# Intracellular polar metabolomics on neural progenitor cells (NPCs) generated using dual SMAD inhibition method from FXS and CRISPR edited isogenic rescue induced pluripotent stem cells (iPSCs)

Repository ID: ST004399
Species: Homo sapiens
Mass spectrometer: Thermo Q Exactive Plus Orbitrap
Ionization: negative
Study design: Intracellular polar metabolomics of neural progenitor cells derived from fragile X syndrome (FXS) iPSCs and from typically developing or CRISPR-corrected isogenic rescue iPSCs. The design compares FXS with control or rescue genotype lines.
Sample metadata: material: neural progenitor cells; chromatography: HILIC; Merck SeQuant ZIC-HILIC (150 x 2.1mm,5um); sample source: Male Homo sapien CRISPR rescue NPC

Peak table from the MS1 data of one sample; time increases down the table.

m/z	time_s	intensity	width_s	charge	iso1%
144.019	8	6.5e4	6	-	-
116.958	9	7.3e4	19	-	-
134.041	12	6.5e4	38	-	-
94.982	15	6.9e4	12	-	-
106.048	19	7.2e4	7	-	-
95.984	19	6.5e4	33	-	-
99.925	21	7.9e4	39	-	-
168.049	22	6.6e4	20	-	-
157.086	27	6.5e4	42	-	-
115.029	28	1.1e5	20	-	-
93.045	28	8.2e4	6	-	-
187.073	28	8.1e4	16	-	-
108.032	28	8.0e4	23	-	-
170.046	28	7.8e4	25	-	-
212.057	28	7.6e4	12	-	-
127.003	31	6.8e4	20	-	-
152.038	34	1.0e5	10	-	-
84.019	41	8.2e4	19	-	-
172.062	43	6.1e5	22	-	-
213.089	43	4.5e5	23	-	-
201.078	43	3.3e5	23	-	-
174.066	43	2.8e5	20	-	-
89.013	43	2.7e5	23	-	-
196.062	43	2.6e5	25	-	-
188.093	43	2.0e5	22	-	-
142.040	43	1.9e5	22	-	-
203.057	43	1.8e5	14	-	-
243.100	43	1.7e5	38	-	-
197.083	43	1.5e5	7	-	-
213.078	43	1.4e5	22	-	-
240.089	43	1.3e5	3	-	-
158.054	43	1.3e5	30	-	-
212.057	43	1.2e5	20	-	-
115.029	43	1.2e5	14	-	-
108.032	43	1.2e5	29	-	-
215.093	43	1.2e5	22	-	-
172.051	43	1.2e5	33	-	-
165.041	43	1.2e5	22	-	-
189.041	43	1.2e5	27	-	-
218.104	43	1.1e5	12	-	-
121.059	43	1.0e5	22	-	-
174.041	43	1.0e5	20	-	-
240.100	43	9.5e4	4	-	-
216.052	43	9.2e4	17	-	-
123.066	43	8.5e4	26	-	-
195.067	43	8.4e4	9	-	-
181.051	43	8.4e4	13	-	-
188.082	43	8.2e4	6	-	-
107.060	43	8.1e4	12	-	-
122.054	43	8.1e4	13	-	-
160.070	43	7.7e4	20	-	-
238.085	43	7.2e4	4	1	14
234.099	43	7.1e4	4	-	-
146.046	43	7.0e4	9	-	-
150.041	44	1.1e5	94	-	-
76.003	45	2.8e5	16	-	-
136.990	45	8.2e4	7	-	-
153.066	45	7.2e4	14	-	-
104.024	47	1.2e5	22	-	-
100.998	47	1.2e5	16	-	-
178.073	47	1.0e5	52	-	-
187.073	47	8.2e4	10	-	-
167.045	47	7.0e4	6	-	-
125.071	47	6.8e4	19	-	-
158.046	48	2.9e5	20	-	-
147.030	48	1.8e5	20	-	-
176.046	48	1.7e5	29	-	-
180.077	48	1.1e5	22	-	-
132.039	48	1.1e5	10	-	-
170.046	48	1.1e5	29	-	-
141.066	48	9.3e4	30	-	-
149.082	48	9.1e4	27	-	-
94.040	48	8.3e4	36	-	-
206.068	48	7.2e4	10	-	-
127.003	48	7.1e4	12	-	-
254.116	48	6.6e4	4	-	-
115.014	50	1.1e5	17	-	-
79.029	50	9.6e4	12	-	-
92.032	50	9.6e4	29	-	-
149.054	50	8.6e4	22	-	-
99.055	50	8.0e4	7	-	-
154.061	50	7.0e4	26	-	-
151.070	50	6.5e4	12	-	-
189.089	54	6.6e4	6	-	-
155.035	56	1.5e5	20	-	-
119.043	56	9.1e4	10	-	-
218.104	56	9.1e4	6	-	-
106.043	56	8.6e4	16	-	-
135.038	56	8.1e4	14	-	-
190.061	56	7.1e4	40	-	-
160.070	56	6.7e4	7	-	-
122.054	56	6.5e4	7	-	-
93.045	57	8.6e4	17	-	-
181.071	57	8.2e4	35	-	-
164.034	57	8.1e4	36	-	-
149.071	57	6.7e4	43	-	-
154.050	58	6.8e4	13	-	-
99.925	60	9.0e4	48	-	-
197.083	64	1.1e5	7	-	-
201.089	64	1.1e5	19	-	-
106.036	64	8.3e4	33	-	-
172.051	64	8.1e4	7	-	-
175.025	64	6.7e4	10	-	-
174.041	64	6.7e4	9	-	-
157.086	69	7.7e4	17	-	-
179.034	69	7.6e4	40	-	-
123.066	71	7.6e4	12	-	-
141.029	71	7.5e4	6	-	-
125.071	71	6.8e4	6	-	-
137.046	71	6.8e4	12	-	-
92.032	73	6.9e4	13	-	-
170.081	74	7.5e4	33	-	-
157.013	76	8.6e4	46	-	-
123.901	76	8.2e4	27	-	-
116.958	76	6.7e4	14	-	-
172.070	79	9.5e4	23	-	-
172.051	79	7.6e4	10	-	-
121.059	79	7.6e4	7	-	-
93.045	79	7.5e4	25	-	-
160.070	79	6.8e4	13	-	-
149.054	80	7.6e4	6	-	-
92.974	81	1.0e5	43	-	-
235.953	81	7.2e4	7	-	-
90.026	84	8.0e4	53	-	-
186.041	84	6.9e4	23	-	-
97.028	86	4.4e5	380	-	-
143.070	86	7.1e4	35	-	-
144.019	87	8.4e4	17	-	-
126.030	87	8.2e4	16	-	-
112.003	87	7.9e4	14	-	-
192.077	87	7.5e4	16	-	-
174.041	87	7.2e4	20	-	-
182.046	89	1.1e5	19	-	-
131.043	89	8.5e4	17	-	-
149.054	89	8.0e4	16	-	-
138.055	89	7.1e4	13	-	-
160.070	92	7.1e4	7	-	-
103.002	92	6.6e4	29	-	-
134.972	92	6.6e4	13	-	-
76.003	93	4.0e5	10	-	-
97.003	93	1.6e5	19	-	-
169.051	93	1.5e5	17	-	-
100.998	93	1.5e5	10	-	-
211.073	93	1.4e5	17	-	-
115.014	93	1.4e5	23	-	-
104.024	93	1.2e5	16	-	-
76.987	93	1.1e5	9	-	-
100.003	93	1.1e5	55	-	-
79.029	93	9.9e4	25	-	-
106.044	93	9.6e4	10	-	-
94.040	93	9.5e4	10	-	-
144.066	93	9.4e4	61	-	-
121.003	93	9.3e4	68	-	-
123.030	93	9.2e4	16	-	-
180.077	93	9.0e4	39	-	-
144.019	93	8.8e4	7	-	-
123.066	93	8.6e4	12	-	-
197.083	93	8.5e4	14	-	-
172.051	93	8.5e4	17	-	-
218.068	93	8.4e4	39	-	-
165.041	93	8.2e4	35	-	-
121.059	93	7.9e4	12	-	-
139.061	93	7.8e4	17	-	-
187.073	93	7.6e4	16	-	-
204.052	93	6.9e4	14	-	-
149.082	93	6.5e4	13	-	-
151.061	94	1.2e5	13	-	-
92.032	94	1.0e5	14	-	-
158.054	94	9.3e4	23	-	-
218.104	94	8.7e4	16	-	-
178.072	94	7.3e4	6	-	-
187.098	97	8.1e4	27	-	-
135.038	97	7.7e4	12	-	-
168.049	97	7.5e4	62	-	-
122.054	97	7.4e4	12	-	-
119.043	97	7.3e4	13	-	-
215.093	97	6.8e4	9	-	-
216.052	97	6.8e4	19	-	-
92.013	97	6.8e4	7	-	-
139.039	99	8.5e4	16	-	-
136.990	100	9.7e4	14	-	-
127.003	100	7.4e4	7	-	-
174.961	100	7.0e4	23	-	-
164.034	100	6.6e4	7	-	-
152.034	102	9.4e4	33	-	-
103.998	103	7.1e4	49	-	-
99.924	103	6.7e4	6	-	-
106.980	105	5.4e5	45	-	-
797.535	105	1.9e5	7	-	-
795.520	105	1.4e5	7	-	-
218.104	105	9.1e4	9	-	-
747.519	106	5.3e5	7	-	-
773.535	106	3.3e5	9	1	44
79.956	106	1.6e5	13	-	-
771.519	106	1.5e5	7	-	-
745.504	106	1.2e5	6	-	-
154.983	106	1.1e5	75	-	-
821.535	106	9.0e4	6	-	-
172.051	106	7.6e4	7	-	-
838.561	107	6.2e5	10	1	51
